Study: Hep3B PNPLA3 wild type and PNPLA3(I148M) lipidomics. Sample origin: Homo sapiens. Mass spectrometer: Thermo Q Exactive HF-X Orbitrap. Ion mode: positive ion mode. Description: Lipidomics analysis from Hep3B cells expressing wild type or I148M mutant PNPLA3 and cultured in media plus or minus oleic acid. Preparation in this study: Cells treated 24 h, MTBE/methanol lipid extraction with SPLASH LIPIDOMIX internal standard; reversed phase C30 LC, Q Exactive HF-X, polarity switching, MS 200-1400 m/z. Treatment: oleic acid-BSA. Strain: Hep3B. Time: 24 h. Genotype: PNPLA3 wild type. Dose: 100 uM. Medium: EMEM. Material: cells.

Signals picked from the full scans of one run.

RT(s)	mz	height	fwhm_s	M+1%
52	261.1307	3.5e6	7	12
52	226.9514	2.7e6	4	-
52	305.1568	6.8e5	6	14
52	430.9135	6.0e5	5	-
52	362.9259	5.9e5	6	-
52	294.9387	5.3e5	4	-
53	414.3364	1.3e6	6	33
53	256.1753	6.7e5	13	14
53	231.1202	6.6e5	6	-
54	213.1096	8.1e5	6	-
54	201.1096	5.6e5	7	-
55	215.1253	4.4e6	6	8
55	239.1487	1.2e6	15	10
56	209.2012	2.0e6	6	13
56	271.1514	8.7e5	7	-
56	212.1491	5.6e5	14	-
57	398.3415	5.9e6	8	33
57	225.1385	3.7e6	9	17
57	257.1358	2.0e6	6	11
57	251.1852	2.0e6	9	15
57	331.2087	1.6e6	5	13
57	233.0783	1.3e6	7	12
57	284.1180	9.7e5	6	24
57	267.1565	7.3e5	7	18
58	299.1099	4.6e6	7	14
58	254.1362	1.2e6	7	12
58	315.1776	1.1e6	7	12
58	277.1281	1.0e6	8	13
58	309.2268	5.7e5	9	-
59	229.1409	1.6e6	7	11
59	207.1590	7.9e5	8	-
59	294.1546	6.0e5	8	-
59	224.1855	5.8e5	8	-
59	309.1670	5.8e5	7	17
60	261.1096	5.2e6	8	13
62	306.2900	6.0e5	11	-
63	322.1858	1.3e6	9	13
63	259.1228	1.2e6	8	17
63	273.0908	7.7e5	7	24
63	278.1536	7.5e5	10	-
63	504.2761	5.5e5	10	-
63	340.2114	5.4e5	9	-
64	357.9558	2.6e6	7	11
64	228.1957	1.4e6	7	14
65	318.1908	1.3e6	9	17
65	208.0393	5.8e5	314	-
66	475.2886	9.3e5	9	14
66	366.2845	5.5e5	9	-
68	338.2533	2.0e6	9	17
68	299.1826	1.9e6	9	17
68	294.2272	1.2e6	9	-
68	343.2088	8.3e5	10	14
68	322.2583	7.8e5	9	-
69	488.2639	4.6e6	9	31
69	281.1380	2.8e6	10	19
69	446.2531	1.2e6	9	31
69	376.2326	1.1e6	10	18
69	544.3629	1.1e6	10	36
69	321.2269	6.9e5	9	-
70	453.1669	6.9e6	9	28
70	474.2845	2.9e6	9	-
70	488.2995	2.0e6	10	32
70	514.3159	1.4e6	10	39
70	473.2641	7.2e5	10	-
71	225.1959	3.2e6	7	16
72	360.1800	2.7e6	10	24
72	332.1488	2.3e6	9	20
72	218.1902	7.0e5	5	-
73	274.2738	3.8e6	280	16
73	331.2488	1.1e6	11	20
73	230.1901	9.8e5	5	18
73	315.1221	9.1e5	10	22
73	353.0781	7.8e5	9	-
74	204.1746	5.5e5	4	-
74	343.2951	1.9e6	8	23
74	240.2319	7.6e5	8	13
75	288.2894	2.9e6	10	18
77	217.1620	1.4e6	7	14
77	272.2582	7.5e5	11	16
82	306.2636	5.1e6	8	17
82	289.2371	6.5e5	8	18
83	250.1588	1.7e6	6	22
84	304.2996	6.9e6	11	23
85	381.1095	1.2e6	9	-
85	361.1836	7.9e5	9	-
86	388.2114	5.6e6	9	24
86	343.1537	2.6e6	9	-
87	254.2476	7.1e5	9	15
89	360.1802	3.6e6	10	-
89	344.1570	5.9e5	10	-
90	288.2530	2.7e6	10	19
90	387.1910	9.2e5	9	-
92	310.1797	5.6e5	9	30
93	264.1745	4.6e6	7	22
93	298.2738	2.2e6	7	18
93	280.2633	1.9e6	7	22
93	291.2315	7.4e5	12	23
94	267.1717	2.6e6	10	15
95	298.3466	6.1e5	13	21
98	371.3265	6.3e5	10	24
99	279.1589	7.8e6	11	18
99	301.1408	5.8e6	11	17
99	324.2166	2.9e6	12	19
99	317.1147	1.4e6	11	17
99	342.1673	1.3e6	11	24
99	579.2925	1.1e6	10	37
99	229.6741	9.2e5	249	-
99	378.3210	6.3e5	10	22
100	268.2633	6.4e5	11	24
100	316.3208	6.3e5	12	22
100	286.2737	5.7e5	9	22
102	323.1963	6.4e5	12	-
104	468.3082	1.6e6	9	25
106	568.3395	7.1e5	9	34
108	468.3891	9.6e5	50	30
109	512.4154	1.4e6	49	30
109	688.5200	8.3e5	72	44
109	526.2926	7.2e5	7	31
109	732.5464	6.2e5	84	44
113	544.3395	1.5e6	13	32
114	494.3238	5.5e6	11	28
114	332.3309	1.6e6	12	26
114	425.2142	8.7e5	12	23
114	403.2323	7.0e5	13	23
114	318.3000	6.2e5	9	17
114	448.2901	5.6e5	12	22
115	502.2924	1.4e6	7	28
117	520.3395	1.0e6	17	31
122	634.4522	6.4e5	16	37
124	590.4259	7.3e5	16	34
125	482.3239	1.8e6	10	27
125	546.3997	6.7e5	15	36
126	316.2844	9.0e5	13	22
128	326.3778	1.3e6	14	25
128	502.3735	5.5e5	15	36
130	330.3363	1.0e6	12	23
130	790.5880	6.2e5	76	-
133	746.5617	9.1e5	77	42
134	339.2891	1.6e6	8	23
134	511.3029	5.4e5	7	31
135	702.5356	1.2e6	81	41
135	508.3396	5.4e5	11	30
135	302.3051	2.1e6	8	21
139	546.3550	6.6e5	11	30
146	402.3576	1.4e6	5	26
147	688.5199	1.1e6	27	40
149	482.4047	1.9e6	52	27
149	438.3785	1.2e6	35	27
149	400.3416	3.5e6	7	23
149	644.4938	1.6e6	17	34
149	350.3260	9.2e5	21	24
150	600.4675	1.9e6	17	36
150	311.2553	7.5e5	20	17
151	394.3523	6.3e5	36	-
153	556.4413	2.7e6	16	29
153	246.2426	5.5e5	291	-
154	512.4153	2.9e6	15	28
155	518.3213	4.4e6	9	27
155	286.3100	5.5e5	9	-
155	585.4761	5.3e5	88	-
157	454.2922	6.8e6	6	24
158	468.3890	2.7e6	15	30
159	760.5777	5.9e5	64	49
159	407.3361	5.6e5	7	16
160	424.3627	2.0e6	14	24
161	469.3130	2.4e6	15	27
161	492.3890	7.7e5	8	26
162	380.3366	1.7e6	13	22
162	363.3099	9.2e5	8	25
162	716.5510	7.7e5	82	45
163	551.3806	6.3e6	10	30
163	681.3422	6.1e5	19	-
164	544.3367	1.9e6	9	32
164	525.8567	6.8e5	7	-
164	532.9779	6.7e5	8	-
165	567.3551	6.1e5	7	30
166	584.4727	1.5e6	83	-
166	336.3105	8.4e5	6	25
166	509.3340	7.3e5	6	25
166	346.3328	6.2e5	6	19
166	319.2840	5.4e5	8	-
167	628.4989	1.2e6	92	-
167	360.3619	1.2e6	13	29
167	486.3455	1.0e6	6	-
168	672.5249	9.7e5	97	40
168	297.2402	5.4e5	14	-
170	529.3608	9.4e5	14	38
171	330.2999	6.0e5	11	-
173	420.3318	6.3e5	14	24
175	654.3315	1.4e6	17	39
175	637.3049	1.3e6	10	36
176	376.2631	1.7e6	11	33
182	480.3446	2.4e6	12	26
190	482.3606	2.1e6	12	29
192	510.3553	5.9e6	12	29
192	408.2928	3.2e6	9	26
192	470.2146	9.9e5	9	24
197	358.3677	1.1e6	12	30
199	508.3763	6.4e5	14	29
200	536.3709	5.4e5	13	35
